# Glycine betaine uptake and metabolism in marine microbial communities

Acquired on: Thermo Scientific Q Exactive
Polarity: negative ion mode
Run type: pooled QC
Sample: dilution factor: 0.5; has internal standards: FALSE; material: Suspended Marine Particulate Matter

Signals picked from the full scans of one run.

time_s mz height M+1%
937 88.0028 1.5e5 -
937 129.0910 1.4e5 -
937 265.9101 1.2e5 -
937 95.9789 1.2e5 -
937 85.0283 1.2e5 -
939 206.9519 1.3e5 -
940 214.9333 1.4e5 -
940 157.0114 1.2e5 -
941 209.0087 5.3e5 -
942 162.9591 1.6e5 -
943 165.0185 2.8e5 -
943 272.9243 1.8e5 -
944 66.0085 8.0e5 -
944 133.0509 6.9e5 -
944 61.0173 4.7e5 -
944 149.0459 4.2e5 -
944 108.0191 4.1e5 -
944 65.9972 4.1e5 -
944 202.0730 3.9e5 -
944 108.0384 2.2e5 -
944 200.0936 1.8e5 -
944 174.0777 1.8e5 -
944 213.0886 1.7e5 -
945 135.0553 2.5e5 -
945 111.0188 2.2e5 -
945 225.0889 1.5e5 -
946 60.8695 7.2e5 -
946 173.0460 3.1e5 -
946 256.9465 8.5e4 -
947 121.0508 9.3e5 -
947 159.0667 8.6e5 -
947 90.0085 7.9e5 -
947 93.0082 6.3e5 -
947 162.0664 5.6e5 -
947 189.0775 5.2e5 -
947 177.0774 4.6e5 -
947 172.0620 4.2e5 -
947 146.0714 4.1e5 -
947 160.0508 4.0e5 -
947 144.0557 4.0e5 -
947 146.0349 3.9e5 -
947 216.0886 3.7e5 -
947 133.0396 3.3e5 -
947 190.0728 3.3e5 -
947 201.0777 3.2e5 -
947 210.0780 3.1e5 -
947 89.0132 2.8e5 -
947 164.0456 2.7e5 -
947 61.0269 2.6e5 -
947 196.0623 2.4e5 -
947 117.0187 2.4e5 -
947 164.0821 2.2e5 -
947 119.0603 2.1e5 -
947 203.0933 1.9e5 -
947 140.0455 1.9e5 -
947 94.0285 1.8e5 -
947 191.0931 1.6e5 -
947 165.0774 1.3e5 -
947 110.0235 1.0e5 -
948 60.9738 1.1e5 -
949 60.8695 7.1e5 -
949 61.0054 2.0e5 -
951 105.0446 6.4e5 -
951 61.0269 3.1e5 -
953 60.9792 2.1e5 -
953 112.9980 9.4e4 -
953 190.9742 1.1e5 -
954 116.0242 3.0e5 -
954 185.0824 2.0e5 -
954 133.0590 1.9e5 -
954 96.0079 1.7e5 -
954 155.0354 1.4e5 -
954 314.8807 7.5e4 -
956 61.0267 2.5e5 -
956 94.9919 1.1e5 -
957 150.0663 8.1e5 -
957 175.0617 6.8e5 -
957 107.0239 6.6e5 -
957 186.0778 6.4e5 -
957 173.0823 4.5e5 -
957 99.0188 4.0e5 -
957 137.0346 3.7e5 -
957 65.9972 3.0e5 -
957 158.0463 2.2e5 -
957 139.0502 2.2e5 -
957 227.9144 1.9e5 -
957 108.0555 1.5e5 -
957 113.0345 1.5e5 -
957 204.0884 1.4e5 -
957 120.0191 1.4e5 -
958 236.9146 1.1e5 -
958 116.9333 8.0e4 -
959 206.9520 1.5e5 -
959 162.9590 1.3e5 -
961 105.9348 1.2e5 -
964 60.8696 8.0e5 -
964 265.9102 1.5e5 -
964 100.0028 9.9e4 -
965 66.0085 8.8e5 -
965 150.0663 8.6e5 -
965 82.0398 8.3e5 -
965 110.0348 7.4e5 -
965 95.0239 6.6e5 -
965 111.0552 5.3e5 -
965 108.0191 5.1e5 -
965 124.0505 5.0e5 -
965 138.0662 4.2e5 -
965 99.0188 4.0e5 -
965 65.9972 4.0e5 -
965 97.0395 3.9e5 -
965 161.0459 3.6e5 -
965 166.0614 3.4e5 -
965 67.0289 3.4e5 -
965 121.0396 3.0e5 -
965 152.0456 2.9e5 -
965 134.0713 2.4e5 -
965 164.0457 2.2e5 -
965 191.0932 2.2e5 -
965 108.0555 1.9e5 -
965 117.0187 1.9e5 -
965 100.0392 1.7e5 -
965 123.0189 1.7e5 -
965 160.0618 1.6e5 -
965 96.0079 1.5e5 -
965 60.9739 1.5e5 -
965 98.0347 1.5e5 -
965 191.0569 1.3e5 -
965 164.0821 1.3e5 -
965 115.0389 1.1e5 -
966 88.0028 1.2e5 -
968 249.9701 2.0e5 -
968 185.0824 1.4e5 -
969 225.0890 1.5e5 -
969 122.9665 8.9e4 -
971 61.0269 3.2e5 -
971 199.1695 1.1e5 -
971 253.9023 1.1e5 -
972 114.9351 1.8e5 -
972 61.0067 1.6e5 -
972 63.9994 1.5e5 -
974 140.0454 1.5e5 -
974 112.9980 1.0e5 -
974 113.0344 8.4e4 -
975 105.0446 9.1e5 -
975 122.0348 8.4e5 -
975 175.0618 8.2e5 -
975 133.0508 8.1e5 -
975 159.0667 7.2e5 -
975 186.0778 6.8e5 -
975 107.0432 6.3e5 -
975 147.0666 5.9e5 -
975 162.0663 5.6e5 -
975 93.0081 5.4e5 -
975 189.0774 5.3e5 -
975 187.0619 4.2e5 -
975 161.0459 3.9e5 -
975 177.0774 3.8e5 -
975 146.0349 3.5e5 -
975 146.0714 3.5e5 -
975 89.0133 3.3e5 -
975 133.0396 3.3e5 -
975 210.0781 3.1e5 -
975 216.0887 3.0e5 -
975 158.0463 2.8e5 -
975 96.0555 2.8e5 -
975 185.0825 2.8e5 -
975 183.0668 2.7e5 -
975 156.0559 2.4e5 -
975 213.0887 2.4e5 -
975 120.0191 2.1e5 -
975 178.0615 2.0e5 -
975 205.0725 2.0e5 -
975 119.0604 1.9e5 -
975 134.0713 1.5e5 -
975 204.0885 1.5e5 -
975 169.0512 1.4e5 -
975 115.0389 1.1e5 -
976 163.0616 8.1e5 -
976 174.0665 2.0e5 -
976 72.0078 1.7e5 -
976 160.0620 1.6e5 -
976 123.0188 1.6e5 -
976 84.0190 1.4e5 -
976 88.0027 1.4e5 -
976 108.0555 1.3e5 -
976 96.9685 1.2e5 -
976 127.0501 1.2e5 -
976 244.9033 1.1e5 -
976 211.0733 9.1e4 -
977 108.0191 4.1e5 -
977 152.0456 1.5e5 -
978 60.8696 6.5e5 -
978 191.0933 2.0e5 -
978 203.0933 1.7e5 -
978 188.0570 1.7e5 -
978 239.1053 1.4e5 -
978 110.0429 1.2e5 -
978 128.0341 9.5e4 -
981 142.0400 1.4e5 -
981 166.0535 1.3e5 -
